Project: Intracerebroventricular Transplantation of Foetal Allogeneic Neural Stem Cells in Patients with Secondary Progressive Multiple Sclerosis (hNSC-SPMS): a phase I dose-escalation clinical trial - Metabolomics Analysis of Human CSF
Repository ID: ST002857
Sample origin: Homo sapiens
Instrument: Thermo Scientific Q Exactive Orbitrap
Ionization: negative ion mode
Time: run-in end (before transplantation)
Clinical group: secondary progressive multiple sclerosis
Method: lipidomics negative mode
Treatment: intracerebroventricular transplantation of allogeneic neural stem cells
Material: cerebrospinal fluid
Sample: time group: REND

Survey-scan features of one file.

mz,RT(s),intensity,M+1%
263.013,288,7.9e3,-
438.829,288,7.5e3,-
200.093,288,7.4e3,-
279.233,288,7.4e3,-
278.872,288,7.2e3,-
158.126,288,6.7e3,-
317.073,288,6.3e3,-
671.100,288,4.6e4,-
158.892,288,2.5e4,-
247.018,288,1.9e4,-
301.024,288,1.2e4,-
232.966,288,1.2e4,-
656.161,288,1.2e4,-
583.103,288,1.0e4,-
657.158,288,9.0e3,-
247.054,288,9.0e3,-
376.907,288,8.6e3,-
189.103,288,8.4e3,-
473.219,288,8.4e3,-
405.286,288,7.7e3,-
520.104,288,7.4e3,-
449.044,289,2.9e4,-
611.133,289,1.1e4,-
674.129,289,9.4e3,-
161.889,289,9.2e3,-
206.850,289,8.7e3,-
451.041,289,8.3e3,-
150.988,289,8.0e3,-
672.101,289,3.3e4,67
581.105,289,2.8e4,-
191.107,289,9.2e3,-
192.102,289,9.0e3,-
277.875,289,8.9e3,-
655.069,289,6.7e3,-
301.006,290,1.0e4,-
730.179,290,8.1e3,-
179.056,290,7.5e3,-
389.291,290,5.6e4,26
450.044,290,1.0e4,-
146.081,290,7.4e3,-
130.086,290,7.3e3,-
377.004,290,7.2e3,-
373.063,291,1.2e4,-
232.062,291,9.4e3,-
246.824,291,8.6e3,-
238.120,291,8.2e3,-
286.203,291,6.0e3,-
267.197,291,8.7e3,-
243.197,291,8.1e3,-
244.869,291,7.5e3,-
272.884,291,1.0e4,-
226.120,291,8.9e3,-
144.102,291,7.2e3,-
186.158,292,9.2e3,-
403.271,292,7.8e3,-
131.070,292,7.6e3,-
244.823,292,7.1e3,-
242.061,292,7.0e3,-
158.892,292,3.8e4,-
285.208,292,9.3e3,-
316.058,293,5.8e3,-
298.247,293,8.3e3,-
448.083,293,7.2e3,-
188.884,293,7.0e3,-
235.974,293,6.5e3,-
173.092,293,6.2e3,-
261.136,294,8.3e3,-
225.150,294,7.6e3,-
201.149,294,6.8e3,-
200.093,294,6.5e3,-
179.014,294,6.6e3,-
202.145,294,5.9e3,-
221.025,295,1.5e4,-
310.935,295,9.3e3,-
184.061,295,7.0e3,-
338.893,295,6.2e3,-
308.917,296,7.8e3,-
183.066,296,7.7e3,-
392.074,296,7.1e3,-
208.848,296,6.9e3,-
233.894,296,6.8e3,-
267.233,296,8.2e3,-
158.892,296,6.5e4,-
172.142,297,6.8e3,-
274.157,298,8.0e3,-
